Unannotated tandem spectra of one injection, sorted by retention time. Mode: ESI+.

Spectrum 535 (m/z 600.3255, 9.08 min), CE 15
>50%: 141.054	303.882	582.300	529.503	545.484	565.750	507.852	452.187	107.087	135.002.

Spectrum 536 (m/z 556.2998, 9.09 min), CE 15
>50%: 556.295	545.372	346.788	527.288. 20-50%: 338.901	148.935	222.909	168.044	479.390	184.889.

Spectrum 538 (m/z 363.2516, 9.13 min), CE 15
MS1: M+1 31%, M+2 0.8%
>50%: 326.839	327.839	203.060	217.149	126.971	181.068	144.932	262.865	136.101	299.970.

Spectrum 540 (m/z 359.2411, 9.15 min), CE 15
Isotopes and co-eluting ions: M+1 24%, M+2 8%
>50%: 359.240. 5-20%: 288.282	207.101	185.131	119.089	332.059	253.221	184.887	189.070	292.074.

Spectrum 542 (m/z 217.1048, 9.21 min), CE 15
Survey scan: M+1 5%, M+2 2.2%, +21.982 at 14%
>50%: 115.055	203.088	125.024	105.068	159.094	159.116	176.076	144.077	150.039	177.113.

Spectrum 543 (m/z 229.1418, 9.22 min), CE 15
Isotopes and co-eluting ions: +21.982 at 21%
>50%: 151.112	148.086	144.084	229.139	172.115	135.094	135.066. 20-50%: 123.057	129.069	186.107.

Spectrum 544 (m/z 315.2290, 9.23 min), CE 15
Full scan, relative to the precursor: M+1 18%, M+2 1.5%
>50%: 145.065	255.249	185.078	176.059. 20-50%: 190.163	160.116	261.113	228.906	216.124	132.046.

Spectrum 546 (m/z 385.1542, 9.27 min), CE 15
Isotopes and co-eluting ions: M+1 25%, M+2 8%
>50%: 222.072. 20-50%: 310.767	184.888	230.193	302.006	345.202	196.790	324.203	366.871. 5-20%: 308.337.

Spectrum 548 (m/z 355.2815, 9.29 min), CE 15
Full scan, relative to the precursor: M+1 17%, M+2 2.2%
>50%: 355.283. 20-50%: 219.025. 5-20%: 317.296	266.117	301.842	167.897	260.122	313.143	256.120	313.170.

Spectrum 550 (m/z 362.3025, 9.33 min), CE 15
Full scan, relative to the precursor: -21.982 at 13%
>50%: 338.103	146.918	151.025	345.109	256.067	283.354	157.077	328.832. 20-50%: 228.221	303.135.

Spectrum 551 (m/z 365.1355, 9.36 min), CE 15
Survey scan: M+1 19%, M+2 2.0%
>50%: 365.139	212.003	209.087	172.111. 20-50%: 125.097	307.155	203.094	231.094	313.065	222.905.

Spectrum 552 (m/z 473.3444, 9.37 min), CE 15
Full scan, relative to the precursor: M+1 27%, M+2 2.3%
>50%: 473.346. 5-20%: 135.002	200.863	330.799	322.864	433.155	216.988	165.091	264.897. <5%: 348.151.

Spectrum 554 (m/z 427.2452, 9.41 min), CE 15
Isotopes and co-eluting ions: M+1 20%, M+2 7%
>50%: 427.249	226.954. 20-50%: 306.878	129.091	387.222	173.017	272.822	161.069	184.887	386.870.

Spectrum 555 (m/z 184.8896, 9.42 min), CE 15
>50%: 146.085	105.036	132.083	171.079	128.060.

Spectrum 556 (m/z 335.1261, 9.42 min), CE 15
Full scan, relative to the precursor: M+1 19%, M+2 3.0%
>50%: 256.263. 20-50%: 249.056	305.096	225.014	277.176	199.032	270.226	318.138.

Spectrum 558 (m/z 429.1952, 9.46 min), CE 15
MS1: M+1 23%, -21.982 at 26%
>50%: 312.295	393.898	184.887	389.814	327.073	184.895	315.159. 20-50%: 217.079	158.965	422.231.

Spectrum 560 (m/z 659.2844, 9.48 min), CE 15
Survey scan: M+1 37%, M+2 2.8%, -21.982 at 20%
>50%: 327.176	528.432	283.249	412.093	396.900	632.596	583.393	527.187	592.288	257.047.

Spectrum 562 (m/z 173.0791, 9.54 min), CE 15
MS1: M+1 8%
>50%: 144.079	107.048	103.055. 20-50%: 158.095	145.082	143.073	118.051	130.067	135.091	161.095.

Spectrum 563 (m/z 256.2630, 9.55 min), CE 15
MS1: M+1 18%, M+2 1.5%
>50%: 202.144	185.083. 20-50%: 122.074	131.076	256.266	188.120	215.089	227.116	238.163	232.146.

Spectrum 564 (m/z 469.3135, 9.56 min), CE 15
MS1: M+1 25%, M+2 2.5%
>50%: 469.314	404.774. 20-50%: 268.852	419.077	128.952	372.265	185.889	381.127	442.206	430.201.

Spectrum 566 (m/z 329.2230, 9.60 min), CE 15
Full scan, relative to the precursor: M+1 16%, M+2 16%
>50%: 148.966	148.073	240.265	308.308	212.240. 20-50%: 271.049	106.066	229.110	271.143.

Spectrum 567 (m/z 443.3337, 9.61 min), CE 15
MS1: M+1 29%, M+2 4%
>50%: 443.335. 5-20%: 325.169	273.179	120.011	399.884. <5%: 402.303	140.945	295.185	242.847	402.205.

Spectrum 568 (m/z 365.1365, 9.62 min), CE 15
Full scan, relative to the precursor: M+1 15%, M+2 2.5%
>50%: 127.951	233.107	275.159. 20-50%: 103.054	249.148	281.087	284.074	350.933.

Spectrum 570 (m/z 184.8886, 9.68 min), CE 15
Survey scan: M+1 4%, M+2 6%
>50%: 146.073	168.057	147.092	103.055	117.059.

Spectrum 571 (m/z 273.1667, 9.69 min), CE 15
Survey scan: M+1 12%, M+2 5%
>50%: 273.169. 20-50%: 130.068	248.114	227.766	207.873	158.099	258.179	190.118. 5-20%: 171.077	166.084.

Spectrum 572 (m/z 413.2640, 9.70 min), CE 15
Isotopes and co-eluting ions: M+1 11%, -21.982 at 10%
>50%: 375.284	413.264	345.190	301.141	174.118. 20-50%: 268.736	325.151	351.054	302.946.

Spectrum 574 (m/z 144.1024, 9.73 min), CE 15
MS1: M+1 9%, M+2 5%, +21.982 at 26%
>50%: 142.067	103.957.

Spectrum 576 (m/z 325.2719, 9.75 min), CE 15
>50%: 325.273. 5-20%: 129.043	184.103	193.064	158.095	285.037.

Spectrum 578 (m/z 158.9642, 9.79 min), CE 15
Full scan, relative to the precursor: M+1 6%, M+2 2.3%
>50%: 145.076	132.084	118.039	134.099	143.073	146.069	157.091.

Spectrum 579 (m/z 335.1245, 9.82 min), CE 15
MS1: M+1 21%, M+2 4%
>50%: 161.068	289.178. 20-50%: 122.080	123.116	232.097	277.176	267.100	268.184	288.265	173.074.

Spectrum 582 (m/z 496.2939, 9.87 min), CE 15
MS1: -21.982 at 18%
>50%: 158.968	496.293. 20-50%: 280.892	161.900	233.076	455.356	425.331	406.277	111.118	489.579.

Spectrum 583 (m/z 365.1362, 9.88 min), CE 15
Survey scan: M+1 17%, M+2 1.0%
>50%: 276.152	185.060	161.019	365.131	224.024. 20-50%: 245.015	154.133.

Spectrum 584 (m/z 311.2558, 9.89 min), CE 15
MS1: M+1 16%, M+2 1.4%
>50%: 269.178	224.902. 20-50%: 279.725	180.081.

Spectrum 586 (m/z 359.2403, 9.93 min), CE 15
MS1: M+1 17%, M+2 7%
>50%: 359.241. 5-20%: 346.962. <5%: 273.051	336.964	280.184	123.079	301.166	125.073	245.006	313.196.

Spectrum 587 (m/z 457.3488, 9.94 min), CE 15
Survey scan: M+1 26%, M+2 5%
>50%: 457.351. 5-20%: 414.270	166.869	185.890	286.148	417.429	442.070	168.966	319.352	184.888.

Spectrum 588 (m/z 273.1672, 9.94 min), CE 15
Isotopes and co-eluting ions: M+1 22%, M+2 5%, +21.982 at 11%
>50%: 273.167. 20-50%: 109.068. 5-20%: 127.053	239.101	122.073.

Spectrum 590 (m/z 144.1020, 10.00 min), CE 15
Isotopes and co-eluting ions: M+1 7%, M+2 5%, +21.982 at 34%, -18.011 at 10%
>50%: 144.105	105.953	104.057	130.065	107.061.

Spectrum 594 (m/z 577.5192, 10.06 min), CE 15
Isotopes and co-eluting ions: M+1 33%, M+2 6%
>50%: 577.513. 20-50%: 577.526	314.278	540.223	125.900	221.034	291.163	182.898	223.805	527.051.

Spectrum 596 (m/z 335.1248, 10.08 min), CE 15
>50%: 214.110. 20-50%: 138.999.

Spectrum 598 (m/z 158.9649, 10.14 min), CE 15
>50%: 157.087	121.099	142.070. 20-50%: 123.078	143.076	146.098	131.087	146.071	147.095	118.067.

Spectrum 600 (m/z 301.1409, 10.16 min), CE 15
>50%: 301.145	204.175	274.145. 20-50%: 105.069	255.158	145.077	155.061	201.109	173.106.

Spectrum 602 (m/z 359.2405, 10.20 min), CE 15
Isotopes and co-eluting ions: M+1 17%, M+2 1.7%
>50%: 359.241. 5-20%: 303.139	260.153. <5%: 325.128	304.064	119.086	284.249.

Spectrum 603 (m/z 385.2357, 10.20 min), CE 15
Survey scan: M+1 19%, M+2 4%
>50%: 184.887. 20-50%: 127.112	341.166.

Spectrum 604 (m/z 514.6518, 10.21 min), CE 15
>50%: 238.885	224.915	412.883	311.286	345.217	425.303	422.901	159.003	246.074	386.312.

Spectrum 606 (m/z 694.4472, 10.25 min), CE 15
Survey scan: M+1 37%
>50%: 694.442. 20-50%: 311.294	320.371	533.893	311.309	464.994	558.836	109.100	418.224	628.918.

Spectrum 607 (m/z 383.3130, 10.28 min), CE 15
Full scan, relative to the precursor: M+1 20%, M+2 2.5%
>50%: 300.167. 20-50%: 182.895	270.815	329.134.

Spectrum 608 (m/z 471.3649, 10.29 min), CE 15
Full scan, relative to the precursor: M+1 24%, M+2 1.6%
>50%: 471.371	471.360. 20-50%: 401.895	455.332	249.106	281.101	425.209	162.940	172.978.

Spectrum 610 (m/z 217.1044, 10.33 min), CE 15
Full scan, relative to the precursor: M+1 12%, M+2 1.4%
>50%: 205.131	173.110	159.078	217.108	116.061	130.067	177.110	128.064	145.064	161.080.

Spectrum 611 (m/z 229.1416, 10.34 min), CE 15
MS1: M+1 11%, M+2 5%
>50%: 149.083. 20-50%: 172.089	150.103	173.084	107.074	147.105	144.080	158.074	211.122	141.071.

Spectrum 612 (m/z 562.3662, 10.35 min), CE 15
>50%: 562.370. 5-20%: 211.100	313.029	179.026. <5%: 345.848	427.217	363.185.

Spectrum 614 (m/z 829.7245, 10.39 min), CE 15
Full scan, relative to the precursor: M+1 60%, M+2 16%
>50%: 829.717. 20-50%: 573.486. 5-20%: 551.516	624.516	400.981	523.470	678.781	355.074	674.996	231.978.

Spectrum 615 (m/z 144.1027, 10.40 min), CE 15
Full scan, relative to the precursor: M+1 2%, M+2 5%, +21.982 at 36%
>50%: 131.062	144.099	120.081	105.955.

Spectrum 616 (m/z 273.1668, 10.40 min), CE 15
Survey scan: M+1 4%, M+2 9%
>50%: 273.166. 20-50%: 188.884	245.209	230.115	177.156	162.102	138.055. 5-20%: 212.122	201.044	154.065.

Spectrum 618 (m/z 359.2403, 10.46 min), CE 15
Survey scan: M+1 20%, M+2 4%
>50%: 359.242. 5-20%: 291.229. <5%: 104.993	327.180.

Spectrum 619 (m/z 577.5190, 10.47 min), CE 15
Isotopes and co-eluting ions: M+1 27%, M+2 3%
>50%: 577.522	139.077	281.922	458.050. 20-50%: 107.088	358.161	326.377	366.239	506.685	187.149.

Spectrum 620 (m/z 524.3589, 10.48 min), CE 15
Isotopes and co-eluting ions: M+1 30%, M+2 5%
>50%: 524.354. 5-20%: 375.160	282.812	363.116	440.308	461.716	185.889	429.125	428.759	347.358.

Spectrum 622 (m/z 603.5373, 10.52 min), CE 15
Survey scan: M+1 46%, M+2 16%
>50%: 603.534. 20-50%: 247.240	193.083	345.848	109.103	546.020	293.990	309.731	594.395	329.091.

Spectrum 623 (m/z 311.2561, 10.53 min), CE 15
>50%: 273.544	175.031	224.119. 20-50%: 279.409	106.407	148.452.

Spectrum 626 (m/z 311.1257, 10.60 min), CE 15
>50%: 188.034	254.144	135.095	241.811	254.121.

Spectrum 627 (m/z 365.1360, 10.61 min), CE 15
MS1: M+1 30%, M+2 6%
>50%: 231.060	266.140	237.107	161.022	234.079.

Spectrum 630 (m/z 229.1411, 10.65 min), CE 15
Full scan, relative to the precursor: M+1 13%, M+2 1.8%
>50%: 189.115	172.098	189.137	212.218. 20-50%: 106.064	190.135	212.064	215.092	149.069	147.092.

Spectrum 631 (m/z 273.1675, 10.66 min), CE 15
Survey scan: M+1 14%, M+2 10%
>50%: 273.165. 20-50%: 228.168. 5-20%: 175.017	147.117	169.094	176.082	217.104	220.094	177.113	251.972.

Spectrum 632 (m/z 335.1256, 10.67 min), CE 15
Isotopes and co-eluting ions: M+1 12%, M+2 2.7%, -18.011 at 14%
>50%: 157.856	149.071	132.070	319.221	305.089	335.127.

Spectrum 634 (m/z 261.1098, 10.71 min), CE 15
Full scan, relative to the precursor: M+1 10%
>50%: 261.113	245.127	143.058	162.126	164.988	222.105	120.082	133.081.

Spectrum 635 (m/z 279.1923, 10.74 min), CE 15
>50%: 201.045	136.980. 20-50%: 134.097	221.109	173.052	105.037	140.049	174.058	177.098. 5-20%: 167.990.

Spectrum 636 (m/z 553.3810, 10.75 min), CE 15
>50%: 553.385. 20-50%: 409.684. 5-20%: 457.219	215.070	542.074	209.098	410.682	524.230	469.245.

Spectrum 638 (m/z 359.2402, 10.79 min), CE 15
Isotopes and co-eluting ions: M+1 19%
>50%: 359.238. 20-50%: 204.961	148.075	272.698. 5-20%: 271.142	185.800	285.119	184.088.

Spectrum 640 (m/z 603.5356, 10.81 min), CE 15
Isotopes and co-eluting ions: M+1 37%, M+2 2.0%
>50%: 603.527	603.542	555.266	596.719	547.404. 20-50%: 492.247	150.183	438.222	403.211	191.091.

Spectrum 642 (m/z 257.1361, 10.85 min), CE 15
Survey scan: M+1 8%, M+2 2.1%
>50%: 147.085	171.106	212.151	202.111	193.140	144.079. 20-50%: 133.066	158.084	135.064	176.071.

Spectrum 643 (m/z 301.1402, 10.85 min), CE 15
>50%: 274.269	261.951	144.085	198.120	231.142.

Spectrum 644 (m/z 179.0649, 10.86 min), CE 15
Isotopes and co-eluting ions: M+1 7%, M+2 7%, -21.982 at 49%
>50%: 152.061	136.023	179.064	104.050	137.105. 20-50%: 120.083	124.049	124.101	164.035.

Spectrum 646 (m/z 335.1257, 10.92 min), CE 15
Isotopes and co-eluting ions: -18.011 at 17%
>50%: 170.155	172.097	213.110	266.108	257.159	237.103	279.183. 20-50%: 186.091	249.082	201.044.

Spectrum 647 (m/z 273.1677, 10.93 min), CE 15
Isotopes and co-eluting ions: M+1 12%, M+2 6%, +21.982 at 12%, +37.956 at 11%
>50%: 273.168. 20-50%: 115.093	230.140	171.073	245.190	199.130. 5-20%: 218.096	240.064	173.116	260.114.

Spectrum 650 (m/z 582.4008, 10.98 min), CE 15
>50%: 582.399. 5-20%: 417.190	573.960	494.786	425.362. <5%: 313.144	406.399	324.125	548.617	159.809.

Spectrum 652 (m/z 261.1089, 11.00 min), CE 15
>50%: 246.186	189.113	205.134	173.081	183.099	249.893	189.092	244.020	162.088	163.139.

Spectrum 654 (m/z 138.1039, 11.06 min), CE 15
>50%: 111.004	108.794.

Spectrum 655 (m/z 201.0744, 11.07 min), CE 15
>50%: 159.092	156.172	173.107. 20-50%: 146.085	107.068	166.064.

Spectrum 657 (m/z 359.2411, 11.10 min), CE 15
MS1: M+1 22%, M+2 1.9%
>50%: 359.240. 5-20%: 288.136	304.144. <5%: 287.005	255.145	287.125	336.738	270.874.

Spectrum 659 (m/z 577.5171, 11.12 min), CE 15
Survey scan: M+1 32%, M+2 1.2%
>50%: 577.523	577.512. 20-50%: 311.086	281.052	155.065	498.438	214.970	425.279	385.368	493.385.

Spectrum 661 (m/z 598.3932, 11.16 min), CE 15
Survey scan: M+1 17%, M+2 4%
>50%: 598.391. 20-50%: 598.401	440.970	290.849	268.295	399.292. 5-20%: 299.151	356.779	411.177	483.267.

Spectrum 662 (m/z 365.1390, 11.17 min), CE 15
>50%: 365.135	348.262	202.990. 20-50%: 159.094	203.054	217.141	323.184	325.152	142.161.

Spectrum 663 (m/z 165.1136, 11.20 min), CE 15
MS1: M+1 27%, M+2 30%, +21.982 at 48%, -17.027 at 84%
>50%: 135.104	122.080	109.075	120.083	125.082	126.861. 20-50%: 107.072.

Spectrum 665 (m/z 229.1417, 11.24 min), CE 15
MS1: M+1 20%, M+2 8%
>50%: 227.245	107.059	213.113	111.090	144.081	149.083. 20-50%: 189.116	146.092	229.146	130.067.

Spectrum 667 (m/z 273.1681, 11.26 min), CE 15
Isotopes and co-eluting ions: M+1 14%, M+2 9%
>50%: 273.168. 20-50%: 188.143	115.057	138.113	186.131	166.100	178.147	231.148.

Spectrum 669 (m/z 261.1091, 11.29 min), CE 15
>50%: 134.098	136.091	141.072	219.190	162.108	234.162.

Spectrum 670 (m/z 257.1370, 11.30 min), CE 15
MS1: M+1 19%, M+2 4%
>50%: 218.122	132.082	203.084	147.058	106.046	184.085	217.099	132.069	199.123	232.149.

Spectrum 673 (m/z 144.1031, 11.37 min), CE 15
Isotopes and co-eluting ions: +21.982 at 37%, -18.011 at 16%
>50%: 108.070. 20-50%: 103.957.

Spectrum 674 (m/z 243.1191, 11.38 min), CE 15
>50%: 124.085. 20-50%: 158.071	114.091	190.112.

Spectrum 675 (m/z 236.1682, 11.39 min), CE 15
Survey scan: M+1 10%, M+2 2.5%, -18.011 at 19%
>50%: 149.055. 20-50%: 135.078	221.056	126.065.

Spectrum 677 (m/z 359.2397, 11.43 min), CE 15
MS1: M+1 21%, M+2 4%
>50%: 359.239. 5-20%: 190.124	179.129	298.159	291.304	337.111	347.399	273.115. <5%: 239.215	338.100.

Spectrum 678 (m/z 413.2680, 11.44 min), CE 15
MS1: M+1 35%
>50%: 413.268	313.276. 20-50%: 126.013.

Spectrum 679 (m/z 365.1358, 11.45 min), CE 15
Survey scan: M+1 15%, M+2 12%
>50%: 119.001	285.814	365.140	268.722	226.096.

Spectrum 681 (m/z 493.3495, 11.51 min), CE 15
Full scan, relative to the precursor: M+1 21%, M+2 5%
>50%: 393.951	474.265	456.318	327.250	358.153	404.932	414.331	223.102	109.103.

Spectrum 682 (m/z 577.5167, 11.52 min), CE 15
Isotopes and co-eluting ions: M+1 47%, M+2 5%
>50%: 577.519. 20-50%: 135.117	405.219	150.133	422.455	461.290	531.209. 5-20%: 361.195	391.280	384.911.

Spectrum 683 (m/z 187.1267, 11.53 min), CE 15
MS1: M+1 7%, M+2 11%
>50%: 173.096	156.079	187.124	157.082	148.877. 20-50%: 147.097.

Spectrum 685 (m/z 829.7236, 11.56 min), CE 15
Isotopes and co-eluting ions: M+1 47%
>50%: 829.711	829.733. 20-50%: 573.485	551.506. 5-20%: 434.259	713.219	427.406	799.964	472.078	531.013.

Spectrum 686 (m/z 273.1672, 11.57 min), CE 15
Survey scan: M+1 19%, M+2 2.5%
>50%: 273.168. 20-50%: 182.046	217.043	203.144	202.120	233.107	266.709. 5-20%: 243.105	232.139.

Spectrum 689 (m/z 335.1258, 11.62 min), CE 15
>50%: 254.123	184.891	260.104	223.093. 20-50%: 208.149	148.111	310.738	290.102	296.232.

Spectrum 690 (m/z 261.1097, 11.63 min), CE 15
>50%: 178.094	204.180. 20-50%: 116.049	158.966	201.113	189.090	105.010.

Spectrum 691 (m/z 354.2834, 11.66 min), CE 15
>50%: 210.125	239.159	338.201	141.946.

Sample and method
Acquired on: Waters SYNAPT G2-S
